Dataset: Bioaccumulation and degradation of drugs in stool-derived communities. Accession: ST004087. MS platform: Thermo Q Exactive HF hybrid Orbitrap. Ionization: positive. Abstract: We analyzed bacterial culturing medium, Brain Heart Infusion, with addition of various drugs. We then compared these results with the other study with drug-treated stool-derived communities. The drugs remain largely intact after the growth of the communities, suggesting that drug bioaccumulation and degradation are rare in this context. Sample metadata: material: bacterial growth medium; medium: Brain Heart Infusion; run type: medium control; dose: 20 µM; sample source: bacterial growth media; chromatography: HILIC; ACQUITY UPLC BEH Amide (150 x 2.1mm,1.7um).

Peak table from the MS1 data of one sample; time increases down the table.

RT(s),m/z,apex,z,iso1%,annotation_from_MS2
20,144.9822,2.1e8,1,4,
20,214.0896,1.2e8,1,11,
20,113.9639,3.0e7,1,2,
20,103.9559,1.7e7,-,-,
20,114.0916,1.6e7,1,6,
20,132.1020,8.8e6,-,-,
20,105.9540,7.2e6,-,-,
20,116.1072,6.7e6,-,-,
20,123.9645,6.2e6,-,-,
20,139.9633,6.0e6,1,3,
21,287.8889,3.3e7,1,7,
21,159.9692,2.2e7,-,-,
21,305.8994,1.4e7,1,7,
21,182.9852,1.3e8,1,5,
21,328.9155,2.6e7,1,10,
21,163.1329,1.0e7,1,9,
21,180.9898,7.6e6,-,-,
21,186.9810,7.4e6,-,-,
21,139.9879,5.9e6,-,-,
21,359.8187,5.4e6,1,11,
23,385.2455,1.7e7,1,20,C19H37N4S2+
23,138.9954,1.2e7,-,-,
23,102.1280,5.3e6,-,-,C6H16N+
23,569.4060,5.1e6,1,40,
24,459.2407,5.9e6,1,24,
24,431.2092,8.9e6,-,-,
24,211.0867,5.5e6,-,-,C13H11N2O+
24,531.1341,5.4e6,1,24,
25,432.2383,4.1e7,1,26,
25,137.1074,1.8e7,-,-,C8H13N2+
25,415.2117,1.7e7,-,-,
25,199.1126,9.0e6,-,-,
25,390.3215,7.6e6,-,-,
25,725.3588,7.8e6,-,-,
25,109.0763,8.5e7,1,7,C6H9N2+
25,123.0918,1.7e7,1,7,
26,311.1541,2.0e9,1,24,
26,243.1167,1.5e9,1,20,
26,211.1441,6.0e7,1,12,
26,110.0203,3.9e7,-,-,
26,328.9153,2.5e7,1,12,
26,77.7876,2.3e7,-,-,
26,121.0683,1.9e7,-,-,C5H13OS+
26,352.0956,1.6e7,1,17,
26,60.7785,1.6e7,-,-,
26,77.7890,1.5e7,-,-,
26,287.8889,1.4e7,1,8,
26,60.7795,1.0e7,-,-,
26,621.3016,1.0e7,1,46,
26,84.0812,7.5e6,-,-,
26,60.0450,7.2e6,-,-,
26,305.8993,6.9e6,-,-,
26,111.0919,6.7e6,-,-,
26,154.9903,6.2e6,-,-,
26,165.0699,5.9e6,-,-,
26,78.0384,5.5e6,-,-,
26,79.0217,5.0e6,-,-,
26,345.0531,9.1e6,-,-,
26,102.1280,8.8e6,1,7,C6H16N+
26,683.2234,5.3e6,1,50,
27,245.1287,4.1e7,1,15,
27,229.1007,1.9e7,1,10,C10H17N2O2S+
27,105.0371,1.1e7,-,-,
27,132.1020,1.1e7,-,-,
27,152.0707,7.6e6,1,10,C8H10NO2+
27,156.1020,6.2e6,-,-,
27,144.0478,5.8e6,1,6,
28,153.1023,1.2e7,1,8,C8H13N2O+
28,165.1024,1.1e7,1,10,C9H13N2O+
28,338.0798,6.4e6,1,16,
28,142.0863,1.0e7,1,8,
28,105.0372,8.8e6,1,5,
29,96.0448,6.4e6,1,6,
30,197.1286,2.7e7,1,11,
30,125.0711,5.1e6,-,-,C6H9N2O+
30,197.0009,4.9e6,-,-,
30,241.1547,1.1e7,1,12,C12H21N2O3+
31,202.1439,7.4e6,1,12,C10H20NO3+
32,139.0867,3.6e7,1,8,C7H11N2O+
32,93.0372,3.5e7,1,3,
32,195.1129,1.3e7,1,11,C10H15N2O2+
32,110.0203,1.3e7,-,-,
32,309.0870,5.0e6,1,16,
32,141.9587,1.5e7,-,-,
32,227.1391,9.7e6,1,12,C11H19N2O3+
32,114.0552,7.3e6,1,5,C5H8NO2+
32,181.0972,5.9e6,1,10,C9H13N2O2+
32,79.0216,4.6e7,1,8,
32,311.1543,4.1e7,1,22,
32,243.1169,2.9e7,1,21,C19H15+
32,86.0605,1.8e7,1,5,
32,430.2009,1.8e7,1,23,C19H32N3O6S+
33,100.0760,9.4e7,-,-,
33,219.9726,5.9e7,1,4,
33,261.1235,1.0e7,1,15,cyclo(tyrosyl-prolyl); C14H16N2O3 [M+H]+
33,128.5139,4.9e6,-,-,
34,178.9460,1.8e7,-,-,
34,61.0112,5.5e6,-,-,
34,79.0216,2.6e9,-,-,
34,287.1966,5.5e6,1,11,
